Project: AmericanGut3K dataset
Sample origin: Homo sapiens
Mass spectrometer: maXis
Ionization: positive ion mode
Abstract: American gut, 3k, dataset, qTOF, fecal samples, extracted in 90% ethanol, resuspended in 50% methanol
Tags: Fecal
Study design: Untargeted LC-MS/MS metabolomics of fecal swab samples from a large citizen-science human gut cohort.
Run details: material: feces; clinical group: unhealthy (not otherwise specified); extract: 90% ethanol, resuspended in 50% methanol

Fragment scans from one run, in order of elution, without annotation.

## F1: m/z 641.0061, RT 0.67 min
intense [above 40% of base peak]: 193.9968 227.0097 243.0361 289.9362 294.9344 316.9917 397.9466 506.9688 521.9435 522.5173 545.8145 553.5269 615.0294 641.0151

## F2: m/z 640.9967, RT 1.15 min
intense [above 40% of base peak]: 481.7899 486.2875 517.9912 641.0015 | moderate [10-40%]: 99.9859 210.9937 374.4342 395.8555 455.9722 531.6567 538.0103 571.2861 591.8134 639.0743

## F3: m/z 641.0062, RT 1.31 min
intense [above 40% of base peak]: 602.0230 641.0040 | moderate [10-40%]: 169.9544 188.9891 370.3774 517.9944 536.2251 542.0178 562.0042 576.0254 582.0867 605.6931 631.2346 637.9724

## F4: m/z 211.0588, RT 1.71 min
intense [above 40% of base peak]: 211.0562 | moderate [10-40%]: 84.9593 | faint [below 10%]: 119.9470 149.9635 164.0327 167.0219 175.0945

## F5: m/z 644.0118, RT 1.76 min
intense [above 40% of base peak]: 644.0111 | moderate [10-40%]: 641.0002 | faint [below 10%]: 148.1174 355.0230 437.9425 479.9889 490.8521 492.8883 504.7926 560.5696 602.0163 619.0005 624.0476 641.5175

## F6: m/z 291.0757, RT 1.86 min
intense [above 40% of base peak]: 289.0859 | moderate [10-40%]: 151.0326 252.1340 288.8227 | faint [below 10%]: 158.9924 195.0507 199.0939 201.0171 219.0287 219.8755 231.0833 232.0559 265.0511 289.1770

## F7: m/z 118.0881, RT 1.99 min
intense [above 40% of base peak]: 118.0847 | moderate [10-40%]: 76.9292

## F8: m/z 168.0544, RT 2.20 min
intense [above 40% of base peak]: 168.0548 | moderate [10-40%]: 84.9598 125.9816 135.0480 139.0521 145.0229 155.0462 | faint [below 10%]: 77.0392 115.0046 126.0460 131.0047 143.9998 152.9600 160.9911

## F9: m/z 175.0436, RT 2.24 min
intense [above 40% of base peak]: 175.0460 | moderate [10-40%]: 133.0298 146.0427 | faint [below 10%]: 126.0411 127.0152 128.1085 133.0055 145.0167 147.9420 155.0439

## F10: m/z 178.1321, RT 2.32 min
intense [above 40% of base peak]: 97.0153 100.9908 107.9532 119.0472 149.0094 151.0723 158.9628 | moderate [10-40%]: 114.9665

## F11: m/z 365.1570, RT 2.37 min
intense [above 40% of base peak]: 363.1623 | moderate [10-40%]: 365.1590 | faint [below 10%]: 174.0997 293.6867 305.1263 305.1584 306.1620 319.1398 344.4253 363.1063 363.3138

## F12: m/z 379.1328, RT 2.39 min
intense [above 40% of base peak]: 377.1418 379.1316 | moderate [10-40%]: 319.1366 | faint [below 10%]: 131.9807 145.0174 233.0728 234.0800 254.1015 277.0972 320.1353 321.1234 355.9239 369.9662 375.9423

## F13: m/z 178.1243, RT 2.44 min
intense [above 40% of base peak]: 178.1234 | moderate [10-40%]: 119.0483 | faint [below 10%]: 91.0531 131.0875 132.0966 136.9587 145.0605 147.0508 155.9717 171.9749

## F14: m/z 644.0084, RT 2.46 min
intense [above 40% of base peak]: 644.0142 | moderate [10-40%]: 602.0151 | faint [below 10%]: 211.0410 262.0393 274.1229 360.0177 379.1515 435.9436 479.9104 504.8047 531.7095 588.9554 614.5721 641.0007

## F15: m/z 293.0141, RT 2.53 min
intense [above 40% of base peak]: 293.0166 | moderate [10-40%]: 162.1065 217.1913 | faint [below 10%]: 104.0005 233.1840 250.9784

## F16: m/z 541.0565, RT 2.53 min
intense [above 40% of base peak]: 156.0115 271.0323 | moderate [10-40%]: 272.0329 | faint [below 10%]: 92.0487 108.0434 116.0277 151.1153 157.0147 158.0078 159.0675 210.0172 269.1284 273.0261 487.9503

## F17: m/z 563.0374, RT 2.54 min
intense [above 40% of base peak]: 293.0146 | moderate [10-40%]: 294.0132 295.0176 | faint [below 10%]: 180.0172 237.9455 263.0266 272.0033 285.9260 311.0273 345.0129 434.0193 458.5411 481.2620 505.1875

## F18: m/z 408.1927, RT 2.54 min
intense [above 40% of base peak]: 349.1835 408.1924 | moderate [10-40%]: 350.1855 | faint [below 10%]: 351.1893

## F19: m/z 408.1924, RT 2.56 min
intense [above 40% of base peak]: 349.1865 408.1897 | moderate [10-40%]: 350.1852 | faint [below 10%]: 146.9050 165.9952 168.9257 317.9585 351.1812 351.8467 357.2573 383.9795 395.3288 405.0412 406.0840

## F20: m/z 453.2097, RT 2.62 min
intense [above 40% of base peak]: 453.2128 | faint [below 10%]: 191.1096 196.8808 246.0761 261.7794 280.8199 387.8704 405.2142 412.9734 420.9626 423.7823 424.7853 435.0128 451.2189

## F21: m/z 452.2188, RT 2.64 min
intense [above 40% of base peak]: 393.2091 452.2191 | faint [below 10%]: 394.2121 395.2160

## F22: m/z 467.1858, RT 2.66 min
intense [above 40% of base peak]: 465.1948 | moderate [10-40%]: 407.1880 467.1870 | faint [below 10%]: 349.1830 408.1946 409.1917

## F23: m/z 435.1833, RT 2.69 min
intense [above 40% of base peak]: 435.1837 | faint [below 10%]: 117.0554 149.0215 175.1151 199.0449 309.0400 321.2132 363.1689 377.1710 378.1867 415.2655 416.2551 417.1544 433.1672

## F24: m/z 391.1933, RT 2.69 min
intense [above 40% of base peak]: 391.1926 | faint [below 10%]: 144.0844 150.0263 182.1319 197.0765 225.0434 275.1530 314.9166 323.2397 333.0380 333.1915 349.0003 372.1859 389.2169

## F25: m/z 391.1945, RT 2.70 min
intense [above 40% of base peak]: 391.1950 | faint [below 10%]: 149.0317 216.0979 231.1518 232.8631 247.9942 254.1331 254.9195 288.0580 306.0314 306.1566 348.0059 348.9933 360.0149

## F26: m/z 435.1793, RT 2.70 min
intense [above 40% of base peak]: 435.1793 | moderate [10-40%]: 218.1405 365.0938 | faint [below 10%]: 136.9286 150.0806 213.1564 254.9774 288.9747 314.1992 348.9143 356.2336 369.9843 406.9866 416.2526

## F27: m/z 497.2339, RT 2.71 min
intense [above 40% of base peak]: 497.2377 | moderate [10-40%]: 495.2423 | faint [below 10%]: 173.0478 222.9025 230.9813 232.0896 254.9342 255.1315 265.9272 313.0325 321.9673 415.2032 419.2170 429.0664

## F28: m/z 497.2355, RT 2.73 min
intense [above 40% of base peak]: 497.2361 | moderate [10-40%]: 495.2415 | faint [below 10%]: 130.0597 143.0777 201.0471 245.1207 319.7028 330.0708 356.0684 370.2578 382.9769 410.3531 427.0041 437.2509

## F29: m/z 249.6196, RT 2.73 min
intense [above 40% of base peak]: 189.0442 205.0939 207.0533 227.1033 233.0694 | moderate [10-40%]: 105.0695 128.0397 145.0186 163.0258 167.0219 184.0789 215.0631 228.1022 238.0998

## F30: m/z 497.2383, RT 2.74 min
intense [above 40% of base peak]: 495.2411 | moderate [10-40%]: 437.2372 497.2430 | faint [below 10%]: 438.2370

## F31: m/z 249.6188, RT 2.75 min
intense [above 40% of base peak]: 107.0615 155.9687 163.0260 183.0804 207.0544 227.1022 | moderate [10-40%]: 90.0639 145.0155 174.0680 189.0408 205.0952 219.0778 225.0595 233.0662

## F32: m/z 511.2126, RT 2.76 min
intense [above 40% of base peak]: 509.2206 | moderate [10-40%]: 451.2136 511.2122 | faint [below 10%]: 174.0971 215.0907 255.8826 257.0776 273.1469 394.2147 397.1547 415.9595 445.9970 452.2241 507.1502

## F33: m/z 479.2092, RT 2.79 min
intense [above 40% of base peak]: 479.2095 | faint [below 10%]: 89.0570 133.0880 174.8822 265.1601 349.1825 396.9810 407.2004 421.2025 423.7977 424.1941 450.7142 459.2849 460.3034

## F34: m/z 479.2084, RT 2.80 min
intense [above 40% of base peak]: 479.2114 | moderate [10-40%]: 421.1967 422.2045 | faint [below 10%]: 193.0874 276.9361 318.1082 347.0822 392.0670 408.1993 431.0255 435.3963 450.0846 450.8166 457.7097

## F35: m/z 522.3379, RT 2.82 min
intense [above 40% of base peak]: 89.0593 133.0852 503.3058 520.3327 | moderate [10-40%]: 177.1123 504.3085 | faint [below 10%]: 87.0426 134.0895 175.0954 221.1385 265.1644 309.1908 505.3095 522.3417

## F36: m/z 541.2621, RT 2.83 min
intense [above 40% of base peak]: 539.2661 541.2645 | moderate [10-40%]: 481.2612 | faint [below 10%]: 156.0072 230.1948 364.0228 398.2284 410.6970 464.4896 481.1890 482.2668 490.4426 494.7917 501.2090

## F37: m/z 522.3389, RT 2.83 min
intense [above 40% of base peak]: 89.0589 133.0856 503.3054 520.3336 | moderate [10-40%]: 177.1113 504.3076 | faint [below 10%]: 90.0629 131.0687 134.0883 221.1382 265.1645 309.1887 505.3120 522.3399

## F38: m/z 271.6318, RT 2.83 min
intense [above 40% of base peak]: 152.0551 189.0431 207.0536 227.1035 233.0679 249.1186 | moderate [10-40%]: 89.0593 139.0447 156.0133 183.0880 204.0851 208.9288 226.1048 251.0853

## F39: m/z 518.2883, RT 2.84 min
intense [above 40% of base peak]: 89.0591 103.0370 133.0856 177.1126 503.3053 | moderate [10-40%]: 87.0419 178.1136 221.1372 265.1628 504.3081 | faint [below 10%]: 147.0641 191.0912 235.1153 471.2839

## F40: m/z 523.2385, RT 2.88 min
intense [above 40% of base peak]: 523.2365 | faint [below 10%]: 177.1129 181.0304 197.0121 266.0051 297.1094 344.1633 388.2685 391.1305 418.9961 465.2188 466.2280 490.7847 505.3168

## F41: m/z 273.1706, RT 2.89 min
intense [above 40% of base peak]: 81.0308 89.0606 118.0899 124.0908 149.1005 210.0776 220.8617 221.1379 230.0266 242.1034

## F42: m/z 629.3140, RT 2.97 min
intense [above 40% of base peak]: 629.3154 | faint [below 10%]: 199.1546 203.0598 203.1402 225.0657 318.0401 455.1601 505.7091 517.7361 536.1371 541.1714 627.3133 627.3477 627.5888

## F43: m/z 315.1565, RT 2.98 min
intense [above 40% of base peak]: 315.1565 | moderate [10-40%]: 277.0952 293.1451 | faint [below 10%]: 89.0582 163.0309 166.0871 175.0274 188.1022 189.0445 207.0560 233.0685 240.1146 246.8656 251.0768

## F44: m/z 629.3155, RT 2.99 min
intense [above 40% of base peak]: 629.3130 | moderate [10-40%]: 627.3230 | faint [below 10%]: 131.0825 196.0851 299.1864 442.0565 452.9431 455.4538 541.0132 569.2764 591.8777 595.1785 627.0475 627.2661

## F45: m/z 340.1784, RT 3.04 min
intense [above 40% of base peak]: 340.1782 | faint [below 10%]: 89.0594 130.8229 155.0615 166.0874 197.0385 232.1265 239.0674 250.9970 251.9836 271.9856 281.0829 285.0369 320.1213

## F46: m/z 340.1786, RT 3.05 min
intense [above 40% of base peak]: 340.1785 | faint [below 10%]: 81.0712 89.0579 127.0530 133.0794 211.1099 212.9512 255.0322 257.1294 278.1100 323.1218 337.6708 338.1713 338.6754

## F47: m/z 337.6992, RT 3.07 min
intense [above 40% of base peak]: 89.0609 122.9631 133.0855 139.0536 166.0908 189.0415 218.0956 232.1378 249.0901 288.1789 329.1915 | moderate [10-40%]: 233.0692 248.9733 251.0735

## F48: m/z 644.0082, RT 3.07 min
intense [above 40% of base peak]: 641.2972 | moderate [10-40%]: 241.0663 243.1087 257.1898 266.0334 350.1014 468.0710 525.2848 542.0049 583.2840 602.0302 609.7269 642.3077 644.0032

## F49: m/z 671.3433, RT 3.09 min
intense [above 40% of base peak]: 671.3470 | moderate [10-40%]: 613.3363 | faint [below 10%]: 149.0665 174.1379 331.0191 430.9754 434.6834 463.8890 469.0642 497.0046 544.5349 614.3427 623.0237 668.3872

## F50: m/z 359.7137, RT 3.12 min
intense [above 40% of base peak]: 89.0584 133.0860 144.0769 166.0909 351.2028 351.7032 | moderate [10-40%]: 87.0417 131.0736 145.0152 177.1101 188.1006 232.1378 254.1476 317.1002

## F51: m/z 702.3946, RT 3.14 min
intense [above 40% of base peak]: 702.3965 | moderate [10-40%]: 245.0413 255.0692 425.1377 483.3606 632.9622 644.0051 | faint [below 10%]: 218.0228 416.9634 514.0892 542.0259 569.8009 601.7845 685.0960

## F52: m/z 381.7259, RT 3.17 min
intense [above 40% of base peak]: 89.0606 133.0850 144.0773 188.1035 207.0525 210.1174 254.1508 373.2160 | moderate [10-40%]: 105.0708 116.0657 143.0018 166.0938 280.9218 359.1842

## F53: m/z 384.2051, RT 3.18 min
intense [above 40% of base peak]: 384.2050 | faint [below 10%]: 133.0831 135.1149 140.9118 145.0177 175.0930 188.1109 247.9349 259.1183 291.1116 298.6773 306.9097 381.0287 381.6949

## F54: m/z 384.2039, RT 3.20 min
intense [above 40% of base peak]: 384.2081 | moderate [10-40%]: 133.0825 136.9262 340.6932 359.9741 381.6986 | faint [below 10%]: 144.0725 145.1063 225.0944 243.1067 254.1411 319.8680 373.7059 382.1400

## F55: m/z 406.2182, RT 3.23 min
intense [above 40% of base peak]: 406.2154 | moderate [10-40%]: 89.0589 133.0849 166.0890 | faint [below 10%]: 144.0771 177.1085 181.0391 196.9045 232.1323 351.1972 381.1795 395.2180 395.7322 398.6792

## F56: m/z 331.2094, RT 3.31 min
intense [above 40% of base peak]: 331.2083 | moderate [10-40%]: 329.1971 | faint [below 10%]: 140.0694 149.1310 155.0903 197.1113 224.1619 226.0070 255.9828 282.8385 290.8829 314.1745 320.0393 329.1684

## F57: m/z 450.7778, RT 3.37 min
intense [above 40% of base peak]: 89.0584 133.0858 177.1145 | moderate [10-40%]: 87.0424 102.0637 124.0810 146.0904 155.0968 186.1250 193.0499 199.1247 200.1269 419.9844 | faint [below 10%]: 416.4593

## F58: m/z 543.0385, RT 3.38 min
intense [above 40% of base peak]: 355.9701 357.9706 | moderate [10-40%]: 266.0120 276.0082 293.9867 295.9864 311.9938 356.9762 358.9775 543.0324 | faint [below 10%]: 265.0023 268.0009 274.9981 278.0060

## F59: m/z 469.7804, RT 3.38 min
intense [above 40% of base peak]: 89.0584 | moderate [10-40%]: 133.0810 149.1352 175.0959 177.1093 240.1233 340.0738 347.1452 391.3084 395.2244 408.4000 447.2365 459.7654 461.7655

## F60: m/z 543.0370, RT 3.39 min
intense [above 40% of base peak]: 355.9716 357.9686 | moderate [10-40%]: 265.0015 266.0085 276.0061 293.9886 295.9870 311.9984 356.9753 543.0399 | faint [below 10%]: 268.0074 278.0029 310.9880 358.9740

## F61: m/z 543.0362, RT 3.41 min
intense [above 40% of base peak]: 355.9701 | moderate [10-40%]: 266.0101 293.9865 294.9924 295.9857 311.9985 356.9757 357.9698 358.9755 543.0355 | faint [below 10%]: 265.0021 268.0092 276.0077 313.9957

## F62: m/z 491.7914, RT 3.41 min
intense [above 40% of base peak]: 89.0591 133.0870 | moderate [10-40%]: 87.0487 177.1123 188.1030 210.1162 232.1257 251.0805 265.1621 350.9954 472.2945 483.2911 483.3849 483.7918

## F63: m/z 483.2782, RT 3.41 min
intense [above 40% of base peak]: 89.0588 133.0836 177.1111 | moderate [10-40%]: 90.0479 117.0906 124.0799 155.1045 166.0903 188.1059 232.1299 254.1296 362.2169 481.2499 483.2769

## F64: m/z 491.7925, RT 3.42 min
intense [above 40% of base peak]: 89.0580 133.0874 193.0487 475.2163 | moderate [10-40%]: 91.0763 149.0208 166.0907 177.1133 194.0552 221.1395 237.0738 481.2978 483.2813 483.7815

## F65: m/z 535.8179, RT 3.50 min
intense [above 40% of base peak]: 133.0842 193.0486 237.0759 | moderate [10-40%]: 89.0603 149.0222 177.1130 194.0492 210.1181 276.1596 306.1597 519.2559 527.3057 527.8076 535.8194

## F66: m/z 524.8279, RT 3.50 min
intense [above 40% of base peak]: 89.0581 133.0845 | moderate [10-40%]: 124.0798 166.0892 177.1076 307.0400 410.1357 523.2667 | faint [below 10%]: 144.0782 157.0667 188.0952 291.1030 471.4751 516.8084

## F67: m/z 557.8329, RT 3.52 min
intense [above 40% of base peak]: 133.0847 177.1112 210.1173 521.1978 549.3241 555.2060 | moderate [10-40%]: 385.0939 394.6848 444.5089 488.9380 530.6691 549.8104 555.6828 556.3044

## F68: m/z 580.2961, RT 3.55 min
intense [above 40% of base peak]: 89.0588 193.0469 194.0533 563.2729 571.8322 580.3044 | moderate [10-40%]: 133.0806 166.0905 177.1096 199.1259 237.0757 289.1292 569.5607 571.3516

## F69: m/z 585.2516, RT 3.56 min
intense [above 40% of base peak]: 582.3266 582.8254 585.2507 | moderate [10-40%]: 583.3209 | faint [below 10%]: 325.1832 327.9743 360.8508 371.0301 422.4551 532.1592 582.2706 582.4615 582.6047 583.2131

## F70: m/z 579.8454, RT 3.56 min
intense [above 40% of base peak]: 89.0594 193.0481 232.1279 579.8523 | moderate [10-40%]: 133.0867 149.0246 166.0858 221.1398 237.0740 271.0440 281.1028 298.1652 563.2628 571.3365

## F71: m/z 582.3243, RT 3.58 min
intense [above 40% of base peak]: 582.3254 | moderate [10-40%]: 89.0582 133.0854 144.0753 177.1146 193.0467 375.2074 563.2656 571.3329 571.3513 571.8287 579.3270 579.8740 580.3007

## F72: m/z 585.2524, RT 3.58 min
intense [above 40% of base peak]: 582.3208 582.8245 585.2542 | moderate [10-40%]: 583.3292 | faint [below 10%]: 89.0598 192.0452 201.9913 281.0347 283.1443 379.1848 385.9650 441.2740 458.4500 582.3706

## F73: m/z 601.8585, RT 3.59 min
intense [above 40% of base peak]: 89.0610 133.0883 540.6213 593.8469 601.8590 | moderate [10-40%]: 117.0878 144.0788 166.0885 199.0847 298.1657 528.3254 591.3670 593.3466 599.2355

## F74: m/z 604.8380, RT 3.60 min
intense [above 40% of base peak]: 604.8373 | moderate [10-40%]: 89.0569 133.0811 166.0874 177.1082 193.0450 484.2856 601.8697 602.3585 | faint [below 10%]: 149.0148 233.0937 277.1656 601.8182 602.8556

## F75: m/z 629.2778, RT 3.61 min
intense [above 40% of base peak]: 629.2759 | faint [below 10%]: 149.0209 158.0660 161.1185 170.0826 281.0212 339.0889 465.7859 515.0176 569.7207 626.0647 626.8361 627.3194 627.4310

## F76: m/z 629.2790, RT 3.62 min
intense [above 40% of base peak]: 629.2805 | moderate [10-40%]: 626.3505 626.8524 627.3540 | faint [below 10%]: 217.0494 367.8633 390.3287 450.9962 551.3390 592.0120 601.3361 601.9778 615.3845 627.3998

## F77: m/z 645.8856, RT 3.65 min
intense [above 40% of base peak]: 644.0116 645.8885 | moderate [10-40%]: 89.0607 133.0837 166.0822 177.1173 254.1345 284.0982 289.9548 342.1190 533.5920 635.3544 643.1764 643.9147

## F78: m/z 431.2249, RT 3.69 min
intense [above 40% of base peak]: 431.2285 | moderate [10-40%]: 89.0592 133.0857 177.0979 261.0800 334.0971 403.1593 | faint [below 10%]: 108.0144 124.0747 135.1195 155.0629 155.1003 239.1472 373.7731

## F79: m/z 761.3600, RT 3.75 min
intense [above 40% of base peak]: 761.3518 | faint [below 10%]: 193.0238 193.0497 237.0796 270.2220 367.2054 419.1700 435.0446 446.8354 574.6686 596.4280 622.0314 717.3329 758.4100

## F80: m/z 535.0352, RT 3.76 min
intense [above 40% of base peak]: 302.9877 535.0355 | moderate [10-40%]: 183.9517 188.0722 278.9863 348.9739 349.9753 533.0402 | faint [below 10%]: 144.0848 201.9632 293.9557 301.9858 303.9886 319.9897

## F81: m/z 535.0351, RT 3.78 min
intense [above 40% of base peak]: 302.9879 535.0338 | moderate [10-40%]: 183.9501 188.0740 301.9795 348.9758 | faint [below 10%]: 201.9616 293.9582 303.9910 319.9755 320.9995 347.9721 349.9810 533.0383

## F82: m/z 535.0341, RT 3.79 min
intense [above 40% of base peak]: 302.9868 535.0340 | moderate [10-40%]: 183.9502 188.0730 293.9560 303.9876 348.9764 | faint [below 10%]: 201.9623 260.9759 300.9921 301.9776 320.9942 347.9696 533.0357

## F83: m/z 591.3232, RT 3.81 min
intense [above 40% of base peak]: 343.1629 344.1687 591.3204 | moderate [10-40%]: 89.0584 | faint [below 10%]: 224.1304 277.0778 285.1559 323.0579 345.1763 388.0901 466.2344 524.0448 545.4699 589.2811

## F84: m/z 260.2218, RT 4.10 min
intense [above 40% of base peak]: 260.2236 | moderate [10-40%]: 88.0730 | faint [below 10%]: 121.1007 133.9277 139.0749 191.1437 231.0566 241.1749 242.2049 243.1402 256.1272

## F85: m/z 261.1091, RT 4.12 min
intense [above 40% of base peak]: 261.1122 | moderate [10-40%]: 88.0801 214.2172 | faint [below 10%]: 129.1096 140.0763 146.0839 184.9603 199.1713 215.2094 216.0749 229.8526 237.1039 259.2174

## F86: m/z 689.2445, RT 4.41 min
intense [above 40% of base peak]: 689.2464 | moderate [10-40%]: 216.0382 | faint [below 10%]: 172.1088 217.1006 261.9884 291.1339 333.2076 347.1570 439.5371 505.2496 548.9431 613.3632 683.0275 687.0392

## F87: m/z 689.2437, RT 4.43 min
intense [above 40% of base peak]: 689.2375 | moderate [10-40%]: 156.9579 219.1111 415.2738 | faint [below 10%]: 183.9865 193.0567 215.0355 243.1476 258.0298 297.0909 317.1393 337.0563 503.0538 654.3884

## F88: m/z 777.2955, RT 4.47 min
intense [above 40% of base peak]: 777.2928 | moderate [10-40%]: 171.0827 283.0406 385.0906 386.1001 553.5737 | faint [below 10%]: 118.9584 273.0276 356.9325 370.9791 441.9612 503.0042 539.0503 591.8910

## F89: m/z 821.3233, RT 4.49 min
intense [above 40% of base peak]: 821.3206 | moderate [10-40%]: 149.0242 181.0610 817.3499 | faint [below 10%]: 89.0589 177.0110 308.1164 309.0740 319.0094 335.6592 405.4253 426.2113 475.4487 552.9487

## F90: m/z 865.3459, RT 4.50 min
intense [above 40% of base peak]: 865.3566 | moderate [10-40%]: 193.0454 237.0738 297.1077 315.0501 386.1027 | faint [below 10%]: 145.1024 272.8370 277.1089 295.0518 482.1396 569.3414 734.6489 810.5148

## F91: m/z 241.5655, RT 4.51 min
intense [above 40% of base peak]: 142.0666 188.0730 190.0316 | moderate [10-40%]: 101.0045 101.0992 119.0164 130.9679 142.0265 163.0743 176.0261 183.0465 191.0392 207.0621 211.0884
